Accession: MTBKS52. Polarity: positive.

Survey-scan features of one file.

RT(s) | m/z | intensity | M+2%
912 | 111.275 | 1.6e1 | -
912 | 102.507 | 1.5e1 | -
912 | 224.995 | 1.5e1 | -
912 | 159.970 | 1.1e1 | -
912 | 555.564 | 1.0e1 | -
913 | 506.464 | 2.0e1 | -
913 | 498.501 | 2.0e1 | -
913 | 302.968 | 1.3e1 | -
913 | 109.021 | 1.2e1 | -
913 | 180.977 | 1.2e1 | -
913 | 751.500 | 9.1e0 | -
913 | 245.874 | 3.8e1 | -
913 | 128.954 | 1.4e1 | -
913 | 207.019 | 1.3e1 | -
913 | 181.988 | 8.1e0 | -
914 | 594.585 | 3.0e1 | -
914 | 604.571 | 2.4e1 | -
914 | 634.629 | 2.2e1 | -
914 | 546.502 | 2.2e1 | -
914 | 101.970 | 1.5e1 | -
914 | 662.666 | 1.3e1 | -
914 | 136.021 | 1.1e1 | -
914 | 589.529 | 9.1e0 | -
914 | 158.968 | 3.4e1 | -
914 | 534.510 | 3.0e1 | -
914 | 541.199 | 2.7e1 | -
914 | 125.968 | 1.5e1 | -
915 | 620.611 | 2.9e1 | -
915 | 113.515 | 1.3e1 | -
915 | 146.985 | 3.4e1 | -
915 | 465.259 | 3.2e1 | -
915 | 163.993 | 3.1e1 | -
915 | 149.021 | 1.0e1 | -
915 | 403.818 | 7.1e0 | -
916 | 138.981 | 3.5e1 | -
916 | 338.346 | 3.3e1 | -
916 | 522.504 | 3.1e1 | -
916 | 548.521 | 2.8e1 | -
916 | 537.516 | 2.4e1 | -
916 | 572.527 | 2.0e1 | -
916 | 467.277 | 1.9e1 | -
916 | 178.990 | 1.6e1 | -
916 | 369.288 | 1.3e1 | -
916 | 453.782 | 3.8e1 | -
916 | 156.993 | 2.4e1 | -
916 | 621.615 | 1.3e1 | -
916 | 159.970 | 1.1e1 | -
917 | 101.010 | 4.0e1 | -
917 | 550.532 | 3.7e1 | -
917 | 286.903 | 3.1e1 | -
917 | 635.623 | 2.3e1 | -
917 | 591.255 | 1.6e1 | -
917 | 671.618 | 7.1e0 | -
917 | 586.538 | 2.1e1 | -
917 | 543.191 | 1.7e1 | -
917 | 565.530 | 1.4e1 | -
918 | 284.908 | 3.5e1 | -
918 | 552.552 | 2.9e1 | -
918 | 140.959 | 2.8e1 | -
918 | 596.607 | 2.1e1 | -
918 | 538.205 | 2.1e1 | -
918 | 112.085 | 1.3e1 | -
918 | 282.909 | 1.2e1 | -
918 | 103.957 | 2.1e1 | -
918 | 101.967 | 1.8e1 | -
918 | 539.543 | 1.7e1 | -
919 | 554.550 | 2.9e1 | -
919 | 496.474 | 2.8e1 | -
919 | 525.520 | 2.2e1 | -
919 | 532.486 | 2.2e1 | -
919 | 110.521 | 1.8e1 | -
919 | 100.959 | 2.2e1 | -
919 | 678.694 | 1.0e1 | -
919 | 543.207 | 9.1e0 | -
920 | 140.965 | 3.2e1 | -
920 | 540.545 | 2.6e1 | -
920 | 574.535 | 2.3e1 | -
920 | 590.248 | 1.7e1 | -
920 | 563.550 | 1.5e1 | -
920 | 507.469 | 9.5e0 | -
920 | 285.902 | 8.5e0 | -
920 | 552.539 | 3.5e1 | -
920 | 245.883 | 3.5e1 | -
920 | 548.515 | 3.1e1 | -
920 | 620.619 | 2.7e1 | -
920 | 182.191 | 1.9e1 | -
920 | 593.593 | 1.5e1 | -
920 | 224.986 | 1.3e1 | -
920 | 363.312 | 9.6e0 | -
921 | 560.514 | 3.0e1 | -
921 | 646.613 | 1.9e1 | -
921 | 136.024 | 1.6e1 | -
921 | 604.586 | 2.4e1 | -
921 | 572.505 | 2.0e1 | -
921 | 715.190 | 2.0e1 | -
921 | 167.989 | 1.9e1 | -
921 | 553.560 | 1.4e1 | -
921 | 341.928 | 1.3e1 | -
922 | 576.554 | 3.2e1 | -
922 | 539.528 | 2.5e1 | -
922 | 506.467 | 2.2e1 | -
922 | 537.518 | 1.8e1 | -
922 | 492.458 | 1.5e1 | -
922 | 580.579 | 3.7e1 | -
922 | 313.913 | 2.7e1 | -
922 | 110.960 | 1.7e1 | -
923 | 566.556 | 4.1e1 | -
923 | 508.482 | 3.6e1 | -
923 | 484.493 | 2.0e1 | -
923 | 555.560 | 1.3e1 | -
923 | 284.912 | 3.1e1 | -
923 | 623.634 | 1.8e1 | -
923 | 535.504 | 1.6e1 | -
923 | 541.553 | 1.5e1 | -
923 | 124.961 | 1.3e1 | -
924 | 564.549 | 4.1e1 | -
924 | 158.967 | 3.4e1 | -
924 | 526.530 | 2.8e1 | -
924 | 117.963 | 2.1e1 | -
924 | 513.517 | 1.5e1 | -
924 | 102.127 | 1.4e1 | -
924 | 533.489 | 1.3e1 | -
924 | 500.515 | 1.2e1 | -
924 | 580.194 | 1.0e1 | -
924 | 610.614 | 2.7e1 | -
925 | 550.533 | 4.3e1 | -
925 | 146.979 | 2.9e1 | -
925 | 579.556 | 2.0e1 | -
925 | 664.662 | 1.7e1 | -
925 | 450.393 | 1.3e1 | -
925 | 109.020 | 1.1e1 | -
925 | 595.600 | 2.3e1 | -
925 | 494.464 | 2.1e1 | -
925 | 567.568 | 2.0e1 | -
925 | 302.895 | 1.9e1 | -
925 | 183.959 | 1.8e1 | -
925 | 521.487 | 1.6e1 | -
925 | 680.692 | 8.8e0 | -
926 | 534.502 | 3.3e1 | -
926 | 447.251 | 2.6e1 | -
926 | 539.189 | 2.2e1 | -
926 | 558.499 | 1.8e1 | -
926 | 178.994 | 1.7e1 | -
926 | 452.419 | 1.7e1 | -
926 | 524.515 | 3.9e1 | -
926 | 534.496 | 2.8e1 | -
926 | 616.569 | 2.7e1 | -
926 | 632.600 | 1.9e1 | -
926 | 442.438 | 1.0e1 | -
927 | 562.527 | 4.5e1 | -
927 | 564.532 | 3.8e1 | -
927 | 540.540 | 3.4e1 | -
927 | 399.310 | 1.3e1 | -
927 | 113.515 | 1.3e1 | -
927 | 338.334 | 3.4e1 | -
927 | 554.562 | 3.4e1 | -
927 | 413.307 | 2.1e1 | -
928 | 646.623 | 2.0e1 | -
928 | 125.968 | 1.3e1 | -
928 | 619.425 | 9.1e0 | -
928 | 510.497 | 3.9e1 | -
928 | 568.568 | 2.7e1 | -
928 | 100.959 | 2.4e1 | -
928 | 520.482 | 2.1e1 | -
928 | 110.518 | 1.9e1 | -
928 | 109.022 | 1.1e1 | -
928 | 599.510 | 9.1e0 | -
929 | 536.509 | 3.6e1 | -
929 | 658.625 | 2.0e1 | -
929 | 539.538 | 1.7e1 | -
929 | 137.961 | 1.6e1 | -
930 | 564.542 | 4.9e1 | -
930 | 101.008 | 4.0e1 | -
930 | 590.552 | 3.6e1 | -
930 | 541.204 | 1.8e1 | -
930 | 182.195 | 1.7e1 | -
930 | 128.954 | 1.6e1 | -
930 | 485.282 | 9.7e0 | -
930 | 453.787 | 3.7e1 | -
930 | 622.628 | 2.8e1 | -
930 | 117.958 | 2.4e1 | -
930 | 112.084 | 1.8e1 | -
931 | 506.460 | 1.9e1 | -
931 | 465.271 | 1.7e1 | -
931 | 508.272 | 1.5e1 | -
931 | 666.670 | 1.3e1 | -
931 | 471.332 | 1.1e1 | -
931 | 538.521 | 4.9e1 | -
931 | 566.561 | 4.5e1 | -
931 | 165.991 | 4.4e1 | -
931 | 546.507 | 2.3e1 | -
931 | 451.778 | 9.1e0 | -
931 | 170.095 | 8.1e0 | -
932 | 550.528 | 4.5e1 | -
932 | 401.292 | 2.0e1 | -
932 | 468.461 | 1.6e1 | -
932 | 647.615 | 1.3e1 | -
932 | 256.908 | 1.2e1 | -
932 | 594.588 | 3.7e1 | -
932 | 612.556 | 2.0e1 | -
932 | 676.654 | 1.7e1 | -
932 | 224.997 | 1.1e1 | -
933 | 522.502 | 4.7e1 | -
933 | 540.552 | 3.8e1 | -
933 | 688.672 | 1.2e1 | -
933 | 145.954 | 3.8e1 | -
933 | 546.494 | 2.9e1 | -
933 | 137.968 | 1.8e1 | -
933 | 561.498 | 1.4e1 | -
933 | 105.954 | 1.4e1 | -
934 | 551.534 | 2.7e1 | -
934 | 494.803 | 2.4e1 | -
934 | 549.526 | 2.0e1 | -
934 | 487.357 | 1.6e1 | -
934 | 575.521 | 1.5e1 | -
934 | 492.439 | 1.5e1 | -
934 | 424.366 | 1.4e1 | -
934 | 513.527 | 1.2e1 | -
934 | 620.604 | 3.3e1 | -
934 | 498.498 | 3.1e1 | -
934 | 183.972 | 2.5e1 | -
934 | 563.526 | 2.2e1 | -
934 | 304.894 | 8.1e0 | -
935 | 313.272 | 4.4e1 | -
935 | 562.536 | 4.2e1 | -
935 | 608.602 | 3.7e1 | -
935 | 245.879 | 2.7e1 | -
935 | 284.907 | 2.6e1 | -
935 | 648.648 | 2.4e1 | -
935 | 441.322 | 1.8e1 | -
935 | 555.566 | 1.6e1 | -
935 | 619.588 | 1.3e1 | -
935 | 509.503 | 1.3e1 | -
935 | 562.530 | 4.4e1 | -
935 | 588.551 | 3.3e1 | -
935 | 660.642 | 2.2e1 | -
935 | 609.596 | 2.0e1 | -
935 | 122.966 | 1.2e1 | -
935 | 637.640 | 1.2e1 | -
936 | 550.527 | 4.5e1 | -
936 | 399.305 | 1.7e1 | -
936 | 592.589 | 4.2e1 | -
936 | 594.599 | 3.5e1 | -
936 | 534.492 | 3.4e1 | -
936 | 602.545 | 2.8e1 | -
936 | 100.958 | 2.4e1 | -
936 | 117.960 | 1.7e1 | -
936 | 591.564 | 1.6e1 | -
936 | 136.021 | 1.6e1 | -
936 | 528.539 | 1.5e1 | -
936 | 109.517 | 1.4e1 | -
936 | 452.421 | 1.1e1 | -
937 | 512.508 | 3.8e1 | -
937 | 610.629 | 2.9e1 | -
937 | 183.961 | 1.7e1 | -
937 | 672.637 | 1.6e1 | -
937 | 167.987 | 1.4e1 | -
937 | 540.542 | 3.6e1 | -
937 | 577.560 | 2.1e1 | -
937 | 507.470 | 1.6e1 | -
938 | 554.555 | 4.3e1 | -
938 | 596.600 | 3.6e1 | -
938 | 101.010 | 2.8e1 | -
938 | 563.548 | 1.5e1 | -
938 | 560.518 | 3.1e1 | -
938 | 146.982 | 2.6e1 | -
938 | 468.450 | 1.7e1 | -
938 | 302.901 | 1.6e1 | -
938 | 246.871 | 1.3e1 | -
939 | 606.604 | 3.3e1 | -
939 | 154.990 | 2.2e1 | -
939 | 625.646 | 1.7e1 | -
939 | 700.691 | 1.5e1 | -
939 | 171.145 | 1.3e1 | -
939 | 102.092 | 1.3e1 | -
939 | 633.388 | 1.1e1 | -
939 | 507.265 | 3.8e1 | -
939 | 534.505 | 3.6e1 | -
939 | 508.481 | 3.5e1 | -
939 | 103.955 | 1.8e1 | -
939 | 505.258 | 1.8e1 | -
939 | 661.626 | 1.3e1 | -
939 | 313.907 | 1.2e1 | -
940 | 648.636 | 2.7e1 | -
940 | 582.588 | 3.8e1 | -
940 | 634.610 | 3.7e1 | -
940 | 588.539 | 3.5e1 | -
940 | 676.676 | 1.9e1 | -
940 | 617.580 | 1.9e1 | -
940 | 480.453 | 1.6e1 | -
940 | 470.456 | 1.6e1 | -
940 | 541.208 | 1.1e1 | -
941 | 313.264 | 3.6e1 | -
941 | 596.620 | 3.1e1 | -
941 | 243.887 | 4.8e1 | -
941 | 566.562 | 4.8e1 | -
941 | 520.483 | 3.2e1 | -
941 | 650.654 | 2.5e1 | -
941 | 158.961 | 2.5e1 | -
941 | 494.811 | 2.2e1 | -
941 | 137.964 | 2.0e1 | -
941 | 178.987 | 8.2e0 | -
942 | 589.546 | 1.8e1 | -
942 | 145.955 | 3.9e1 | -
942 | 622.617 | 3.4e1 | -
942 | 509.479 | 1.2e1 | -
943 | 510.498 | 4.1e1 | -
943 | 604.587 | 3.9e1 | -
943 | 630.599 | 3.2e1 | -
943 | 163.994 | 2.8e1 | -
943 | 245.879 | 2.6e1 | -
943 | 506.467 | 2.2e1 | -
943 | 619.592 | 2.0e1 | -
943 | 652.677 | 1.7e1 | -
943 | 286.899 | 1.6e1 | -
943 | 606.588 | 4.3e1 | -
943 | 799.535 | 2.1e1 | -
943 | 575.398 | 1.3e1 | -
943 | 470.472 | 1.1e1 | -
944 | 536.519 | 4.5e1 | -
944 | 522.499 | 3.8e1 | -
944 | 646.628 | 3.2e1 | -
944 | 642.589 | 1.8e1 | -
944 | 542.563 | 1.8e1 | -
944 | 618.419 | 1.3e1 | -
944 | 178.994 | 1.2e1 | -
944 | 142.991 | 2.8e1 | -
944 | 565.559 | 2.4e1 | -
944 | 609.614 | 2.1e1 | -
944 | 109.518 | 1.1e1 | -
944 | 101.964 | 1.0e1 | -
945 | 567.569 | 3.0e1 | -
945 | 158.964 | 2.7e1 | -
945 | 660.653 | 2.7e1 | -
945 | 284.911 | 2.2e1 | -
945 | 800.525 | 1.5e1 | -
945 | 185.992 | 1.0e1 | -
945 | 581.589 | 2.7e1 | -
945 | 758.493 | 1.6e1 | -
945 | 651.644 | 1.5e1 | -
945 | 128.950 | 1.3e1 | -
945 | 457.334 | 1.2e1 | -
945 | 114.021 | 1.2e1 | -
945 | 100.956 | 1.2e1 | -
945 | 105.956 | 1.1e1 | -
945 | 527.539 | 1.1e1 | -
946 | 577.551 | 2.2e1 | -
946 | 649.643 | 1.7e1 | -
946 | 617.592 | 1.4e1 | -
946 | 602.557 | 3.9e1 | -
946 | 494.475 | 2.1e1 | -
946 | 654.630 | 1.2e1 | -
947 | 634.629 | 3.4e1 | -
947 | 526.523 | 3.5e1 | -
947 | 548.510 | 3.4e1 | -
947 | 142.963 | 8.6e0 | -
948 | 622.625 | 3.6e1 | -
948 | 630.579 | 2.6e1 | -
948 | 494.812 | 1.8e1 | -
948 | 514.530 | 1.5e1 | -
948 | 799.526 | 1.3e1 | -
948 | 156.992 | 9.1e0 | -
948 | 590.560 | 4.6e1 | -
948 | 339.352 | 4.3e1 | -
948 | 581.572 | 2.6e1 | -
948 | 482.468 | 2.1e1 | -
948 | 137.967 | 1.6e1 | -
948 | 424.349 | 1.6e1 | -
949 | 620.599 | 4.7e1 | -
949 | 594.592 | 4.5e1 | -
949 | 588.551 | 3.8e1 | -
949 | 623.611 | 2.1e1 | -
949 | 647.634 | 1.4e1 | -
949 | 565.543 | 2.8e1 | -
949 | 445.317 | 2.4e1 | -
949 | 551.543 | 2.3e1 | -
949 | 541.549 | 2.3e1 | -
949 | 561.508 | 1.7e1 | -
950 | 664.657 | 2.8e1 | -
950 | 284.915 | 2.2e1 | -
950 | 399.303 | 2.0e1 | -
950 | 408.360 | 2.0e1 | -
950 | 716.709 | 8.7e0 | -
950 | 352.191 | 3.5e1 | -
950 | 496.484 | 3.1e1 | -
950 | 644.607 | 2.7e1 | -
950 | 638.641 | 2.6e1 | -
950 | 115.967 | 2.6e1 | -
950 | 605.579 | 2.6e1 | -
950 | 357.265 | 2.5e1 | -
950 | 484.470 | 2.1e1 | -
951 | 606.591 | 4.8e1 | -
951 | 646.620 | 4.0e1 | -
951 | 512.510 | 3.3e1 | -
951 | 539.524 | 2.6e1 | -
951 | 637.380 | 2.0e1 | -
951 | 136.024 | 1.5e1 | -
951 | 571.499 | 1.5e1 | -
951 | 597.612 | 1.4e1 | -
951 | 491.418 | 1.0e1 | -
